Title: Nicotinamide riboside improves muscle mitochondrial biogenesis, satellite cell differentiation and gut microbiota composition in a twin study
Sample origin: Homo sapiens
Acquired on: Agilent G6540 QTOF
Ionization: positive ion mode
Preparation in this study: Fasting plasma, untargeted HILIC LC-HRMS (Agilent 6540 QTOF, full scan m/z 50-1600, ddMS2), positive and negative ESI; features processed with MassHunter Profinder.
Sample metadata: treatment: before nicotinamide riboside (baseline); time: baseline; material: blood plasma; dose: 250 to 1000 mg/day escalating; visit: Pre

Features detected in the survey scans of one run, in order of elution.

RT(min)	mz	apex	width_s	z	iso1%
2.73	322.285	8.4e2	4	-	-
2.73	283.175	5.2e2	24	-	-
2.75	333.300	7.8e2	64	-	-
2.75	708.497	4.8e2	20	1	47
2.76	192.102	8.5e2	4	-	-
2.76	119.090	5.6e2	4	-	-
2.76	156.113	5.1e2	9	-	-
2.76	218.142	5.0e2	4	-	-
2.76	334.303	4.1e2	7	-	-
2.77	195.150	6.3e2	7	-	-
2.77	199.128	5.8e2	6	-	-
2.77	354.336	3.9e2	10	-	-
2.78	497.423	9.1e2	40	-	-
2.78	364.197	5.0e2	5	-	-
2.78	392.245	5.0e2	7	-	-
2.78	408.330	4.6e2	6	-	-
2.79	226.159	1.3e3	21	-	-
2.79	226.178	9.0e2	4	-	-
2.79	234.096	4.0e2	11	-	-
2.80	490.209	7.2e2	5	-	-
2.80	385.347	4.7e2	4	-	-
2.80	440.383	4.1e2	6	-	-
2.80	716.548	4.0e2	17	-	-
2.80	222.113	3.8e2	4	-	-
2.80	211.143	3.8e2	9	-	-
2.81	513.419	7.9e2	28	-	-
2.81	300.203	6.4e2	5	-	-
2.81	131.162	4.3e2	13	-	-
2.81	251.188	4.0e2	5	-	-
2.82	158.117	1.4e3	4	-	-
2.82	336.310	1.3e3	5	-	-
2.82	198.159	4.1e2	7	-	-
2.83	909.546	8.8e2	6	1	73
2.83	157.134	7.0e2	7	-	-
2.83	242.220	5.9e2	3	-	-
2.83	931.531	4.5e2	6	-	-
2.83	80.947	4.1e2	9	-	-
2.83	453.784	4.0e2	7	-	-
2.84	203.063	6.9e2	12	-	-
2.84	243.206	5.9e2	3	-	-
2.84	234.221	5.7e2	29	-	-
2.84	365.344	4.6e2	15	-	-
2.84	585.477	4.3e2	9	-	-
2.84	167.074	4.1e2	4	-	-
2.84	146.117	4.0e2	9	-	-
2.84	218.139	3.8e2	3	-	-
2.85	627.534	2.0e3	5	1	48
2.85	537.535	1.3e3	38	-	-
2.85	391.280	5.6e2	6	-	-
2.85	213.196	5.5e2	35	-	-
2.85	520.336	4.9e2	16	-	-
2.85	288.228	4.7e2	9	-	-
2.85	251.156	4.4e2	10	-	-
2.85	625.518	3.9e2	5	-	-
2.86	272.233	6.3e2	21	-	-
2.86	344.229	4.5e2	16	-	-
2.86	90.935	3.9e2	9	-	-
2.87	89.060	5.5e2	3	-	-
2.87	337.318	4.0e2	6	-	-
2.87	410.348	3.9e2	17	-	-
2.88	182.985	4.3e2	12	-	-
2.88	665.460	4.0e2	9	-	-
2.89	469.393	8.8e2	34	1	23
2.89	707.491	8.8e2	61	-	-
2.89	195.185	5.6e2	38	-	-
2.89	160.108	4.4e2	6	-	-
2.90	158.068	7.3e2	24	-	-
2.90	226.182	7.3e2	4	-	-
2.90	229.199	5.9e2	10	-	-
2.90	659.515	4.7e2	7	-	-
2.90	111.091	4.1e2	6	-	-
2.91	483.408	1.3e3	103	-	-
2.91	266.223	9.6e2	25	-	-
2.91	109.076	8.4e2	15	-	-
2.91	172.134	6.0e2	5	-	-
2.91	257.223	5.4e2	17	-	-
2.91	172.098	4.4e2	8	-	-
2.92	242.222	5.0e2	6	-	-
2.92	223.219	3.9e2	9	-	-
2.93	679.516	5.0e2	8	-	-
2.93	369.345	4.9e2	4	-	-
2.93	142.096	4.7e2	7	-	-
2.93	127.086	4.2e2	10	-	-
2.94	377.326	1.1e3	101	-	-
2.94	628.498	8.2e2	13	-	-
2.94	158.963	5.7e2	40	-	-
2.94	256.263	5.4e2	6	-	-
2.94	675.676	5.2e2	24	-	-
2.94	157.170	4.9e2	37	-	-
2.94	123.090	3.9e2	5	-	-
2.96	285.298	8.3e2	21	-	-
2.96	599.505	7.6e2	4	-	-
2.96	391.285	7.3e2	18	-	-
2.96	378.329	6.6e2	12	-	-
2.96	237.232	6.4e2	31	-	-
2.96	312.159	5.6e2	9	-	-
2.96	153.139	5.1e2	28	-	-
2.97	286.139	4.8e2	2	-	-
2.98	139.049	5.1e2	26	-	-
2.99	125.071	3.9e2	7	-	-
3.00	171.149	6.3e2	17	-	-
3.00	251.185	6.1e2	5	-	-
3.01	276.196	1.1e3	30	1	26
3.01	337.143	8.0e2	31	-	-
3.01	359.123	6.1e2	16	-	-
3.01	206.191	4.2e2	7	-	-
3.02	408.330	7.1e2	4	-	-
3.02	197.129	5.7e2	10	-	-
3.02	585.476	5.5e2	15	-	-
3.02	131.162	5.1e2	15	-	-
3.02	300.201	4.7e2	7	-	-
3.02	288.223	4.6e2	4	-	-
3.03	222.113	4.6e2	16	-	-
3.04	351.330	7.4e2	21	-	-
3.04	226.178	6.6e2	4	-	-
3.04	538.537	5.8e2	20	-	-
3.04	193.142	5.4e2	9	-	-
3.04	213.145	4.7e2	17	-	-
3.05	316.321	5.9e2	19	-	-
3.05	496.341	5.7e2	18	-	-
3.05	265.117	3.8e2	23	-	-
3.06	409.371	8.9e2	23	-	-
3.06	288.228	4.3e2	8	-	-
3.07	150.113	8.9e2	4	-	-
3.08	453.400	9.7e2	15	-	-
3.08	236.938	8.7e2	3	-	-
3.08	710.205	5.0e2	42	-	-
3.08	208.133	4.6e2	6	-	-
3.08	279.163	4.4e2	6	-	-
3.09	239.149	8.7e2	6	-	-
3.09	615.487	6.2e2	23	-	-
3.09	257.221	5.7e2	11	-	-
3.09	453.340	5.5e2	4	-	-
3.09	229.198	4.7e2	17	-	-
3.09	392.243	4.0e2	2	-	-
3.10	494.811	9.6e2	34	-	-
3.10	119.089	4.9e2	21	-	-
3.10	603.533	4.2e2	4	-	-
3.11	378.324	6.6e2	16	-	-
3.11	195.146	5.1e2	4	-	-
3.11	454.377	4.2e2	22	-	-
3.11	470.807	4.2e2	10	-	-
3.13	168.123	7.7e2	18	-	-
3.13	125.937	7.3e2	6	-	-
3.13	210.160	6.3e2	26	-	-
3.14	86.908	1.4e3	5	-	-
3.14	212.144	1.1e3	20	-	-
3.14	243.206	5.3e2	13	-	-
3.14	470.812	5.1e2	13	-	-
3.14	364.309	5.1e2	18	-	-
3.15	702.536	6.2e2	13	-	-
3.15	157.133	5.3e2	17	-	-
3.15	127.934	4.5e2	4	-	-
3.15	234.096	4.4e2	5	-	-
3.15	156.115	4.2e2	10	-	-
3.16	312.326	1.1e3	12	-	-
3.16	243.290	8.7e2	4	-	-
3.16	381.338	6.1e2	11	-	-
3.16	365.345	5.5e2	13	-	-
3.16	256.175	4.2e2	8	-	-
3.16	289.292	4.1e2	15	-	-
3.16	340.346	3.9e2	6	-	-
3.17	453.396	6.8e2	6	-	-
3.17	239.149	6.5e2	7	-	-
3.17	309.298	5.7e2	3	-	-
3.17	181.133	5.5e2	11	-	-
3.17	243.134	5.4e2	11	-	-
3.17	708.496	4.6e2	4	-	-
3.17	422.346	4.4e2	13	-	-
3.17	679.514	4.3e2	8	1	55
3.18	440.380	7.9e2	4	-	-
3.18	145.985	4.5e2	7	-	-
3.19	282.279	5.5e2	13	-	-
3.19	251.184	4.7e2	7	-	-
3.20	243.208	7.1e2	4	-	-
3.20	363.310	3.9e2	7	-	-
3.21	144.102	1.6e3	7	-	-
3.21	347.314	4.3e2	4	-	-
3.21	162.127	4.1e2	7	-	-
3.22	114.054	8.8e2	5	-	-
3.22	127.086	4.3e2	5	-	-
3.23	182.984	5.8e2	5	-	-
3.23	283.175	4.7e2	7	-	-
3.24	60.080	5.3e2	6	-	-
3.24	289.290	4.9e2	4	-	-
3.25	281.091	6.8e2	7	-	-
3.25	276.194	6.0e2	5	-	-
3.25	181.169	4.6e2	20	-	-
3.26	190.912	9.9e2	2	-	-
3.26	391.339	4.5e2	4	-	-
3.26	603.523	3.8e2	3	-	-
3.27	701.408	1.2e3	4	1	46
3.27	526.758	1.0e3	2	-	-
3.27	266.153	9.7e2	4	-	-
3.27	376.298	9.0e2	4	-	-
3.27	466.292	6.3e2	8	-	-
3.27	778.642	5.3e2	2	-	-
3.27	155.118	4.0e2	13	-	-
3.28	422.305	1.0e3	5	1	40
3.28	714.651	8.4e2	7	-	-
